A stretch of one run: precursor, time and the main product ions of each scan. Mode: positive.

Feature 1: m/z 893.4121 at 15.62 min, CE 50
strong (>30%): 417.215 882.759

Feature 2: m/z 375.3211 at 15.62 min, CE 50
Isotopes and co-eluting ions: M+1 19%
strong (>30%): 56.867 80.180 82.438 103.763 194.208 225.607

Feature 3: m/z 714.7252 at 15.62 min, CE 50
strong (>30%): 678.943

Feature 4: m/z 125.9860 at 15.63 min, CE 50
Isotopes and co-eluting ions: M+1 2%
strong (>30%): 84.960 92.105 108.044

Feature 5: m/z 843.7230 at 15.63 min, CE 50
strong (>30%): 577.826 617.381 706.733

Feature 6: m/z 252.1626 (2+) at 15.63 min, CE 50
strong (>30%): 84.081
medium (5-30%): 108.078 114.576 175.974 380.058

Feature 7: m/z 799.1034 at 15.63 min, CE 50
strong (>30%): 413.554 515.595 780.774

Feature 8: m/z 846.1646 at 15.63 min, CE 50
strong (>30%): 110.071 129.102
medium (5-30%): 120.082 194.860

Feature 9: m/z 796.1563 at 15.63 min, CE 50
strong (>30%): 218.609 228.427 321.492

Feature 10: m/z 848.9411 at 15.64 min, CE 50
strong (>30%): 110.071 129.103 145.126 273.135

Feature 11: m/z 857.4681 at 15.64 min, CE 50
strong (>30%): 913.707 931.507 5247.400

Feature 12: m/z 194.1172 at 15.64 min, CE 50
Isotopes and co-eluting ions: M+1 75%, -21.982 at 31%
strong (>30%): 135.044 194.117
medium (5-30%): 58.065 67.975 107.049

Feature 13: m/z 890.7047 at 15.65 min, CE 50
strong (>30%): 466.278 871.019

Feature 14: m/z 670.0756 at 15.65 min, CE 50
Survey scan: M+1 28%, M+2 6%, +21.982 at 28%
strong (>30%): 81.192 123.723 164.226 228.423 231.043 321.951 393.072

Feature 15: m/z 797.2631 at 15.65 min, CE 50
strong (>30%): 411.042 437.759 722.094

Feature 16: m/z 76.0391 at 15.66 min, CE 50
strong (>30%): 42.768 44.526 68.069 76.039

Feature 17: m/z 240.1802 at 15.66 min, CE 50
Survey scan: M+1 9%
strong (>30%): 55.814 62.057 74.773 93.911 98.779 118.667 150.926 203.606

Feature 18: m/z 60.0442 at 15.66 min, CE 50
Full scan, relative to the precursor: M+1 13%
strong (>30%): 43.018 60.044
weak (<5%): 42.034

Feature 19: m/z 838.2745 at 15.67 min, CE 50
strong (>30%): 114.776 561.780 654.603

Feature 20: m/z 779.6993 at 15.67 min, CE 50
strong (>30%): 549.563 593.609

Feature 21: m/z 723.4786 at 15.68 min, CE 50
strong (>30%): 84.080 108.140 110.071 113.079 389.281 526.759
medium (5-30%): 175.904

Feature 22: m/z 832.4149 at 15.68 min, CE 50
strong (>30%): 416.470

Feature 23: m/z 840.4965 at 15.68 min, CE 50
strong (>30%): 110.072 129.102
medium (5-30%): 174.021 182.227

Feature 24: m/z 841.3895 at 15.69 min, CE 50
strong (>30%): 524.252 648.829 654.362 767.438 768.443 772.424 799.633

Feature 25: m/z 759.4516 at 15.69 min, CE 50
strong (>30%): 549.403 619.439

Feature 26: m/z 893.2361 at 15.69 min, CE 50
strong (>30%): 2532.211 3759.348

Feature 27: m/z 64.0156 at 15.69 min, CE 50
strong (>30%): 48.695

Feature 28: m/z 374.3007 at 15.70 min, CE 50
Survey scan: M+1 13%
strong (>30%): 53.437 78.987 80.803 118.691 129.804 134.636 160.830 236.854 368.548

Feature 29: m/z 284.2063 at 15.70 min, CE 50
strong (>30%): 58.061 82.524

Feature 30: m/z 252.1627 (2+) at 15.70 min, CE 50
strong (>30%): 84.081
medium (5-30%): 53.654 58.065 58.632 67.054 84.045 100.076 103.890 117.103 129.102 130.087 140.657 169.098 228.172 231.455 245.822 278.286 313.045 344.003 375.224

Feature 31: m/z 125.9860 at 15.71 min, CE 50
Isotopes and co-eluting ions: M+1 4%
strong (>30%): 80.050 84.960 108.045

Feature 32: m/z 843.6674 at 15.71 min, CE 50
strong (>30%): 481.176 652.342 832.049 839.119

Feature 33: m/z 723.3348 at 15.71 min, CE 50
strong (>30%): 84.081 86.096 110.071 129.102 134.036 357.386

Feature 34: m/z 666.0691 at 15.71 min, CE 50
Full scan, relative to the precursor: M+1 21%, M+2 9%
strong (>30%): 142.668 363.415

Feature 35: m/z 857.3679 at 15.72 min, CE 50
strong (>30%): 449.199

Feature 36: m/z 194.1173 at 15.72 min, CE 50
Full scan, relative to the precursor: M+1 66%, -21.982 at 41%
strong (>30%): 135.044 194.117
medium (5-30%): 58.065 107.049

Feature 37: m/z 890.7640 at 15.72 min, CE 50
strong (>30%): 416.839 422.496 775.437

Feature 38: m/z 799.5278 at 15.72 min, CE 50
strong (>30%): 575.747

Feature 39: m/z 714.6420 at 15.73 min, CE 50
strong (>30%): 402.573 412.141 415.723 441.275 450.785 492.814 538.571 541.458 543.336 560.784 608.194 641.642 708.953

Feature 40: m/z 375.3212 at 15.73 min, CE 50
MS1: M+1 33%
strong (>30%): 62.747 64.201 70.314 78.641 90.933 107.699 122.872 172.247 192.841 228.430 239.342 269.643 285.589

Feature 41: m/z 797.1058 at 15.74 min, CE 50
strong (>30%): 538.218

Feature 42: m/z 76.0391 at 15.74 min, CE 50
strong (>30%): 60.696 76.039

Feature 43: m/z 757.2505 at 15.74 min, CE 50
strong (>30%): 84.081 86.096 110.071 120.081 129.102

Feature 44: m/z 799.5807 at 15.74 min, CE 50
strong (>30%): 654.360

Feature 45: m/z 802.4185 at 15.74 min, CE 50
strong (>30%): 84.080 110.071 763.485
medium (5-30%): 84.044 120.081 129.103 274.337 497.669

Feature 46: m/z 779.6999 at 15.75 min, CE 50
strong (>30%): 682.633

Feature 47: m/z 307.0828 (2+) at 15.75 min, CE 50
strong (>30%): 84.044 130.050
medium (5-30%): 76.021 76.039 98.942 128.172 131.046 162.022 177.033 179.049 231.044 235.021 257.077 262.386 420.343

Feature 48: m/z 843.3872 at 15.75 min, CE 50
strong (>30%): 437.320 524.250

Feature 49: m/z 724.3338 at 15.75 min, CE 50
strong (>30%): 94.466 297.868 333.236 392.146

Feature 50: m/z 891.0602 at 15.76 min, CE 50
strong (>30%): 614.474 654.358 767.426 857.298

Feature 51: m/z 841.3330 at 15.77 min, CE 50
strong (>30%): 433.166 654.359

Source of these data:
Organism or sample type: Homo sapiens (uninfected)
Acquired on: Thermo Orbitrap Exploris 240
Time: 8 h
Material: red blood cells
Health: uninfected
Treatment: vehicle (DMSO)
This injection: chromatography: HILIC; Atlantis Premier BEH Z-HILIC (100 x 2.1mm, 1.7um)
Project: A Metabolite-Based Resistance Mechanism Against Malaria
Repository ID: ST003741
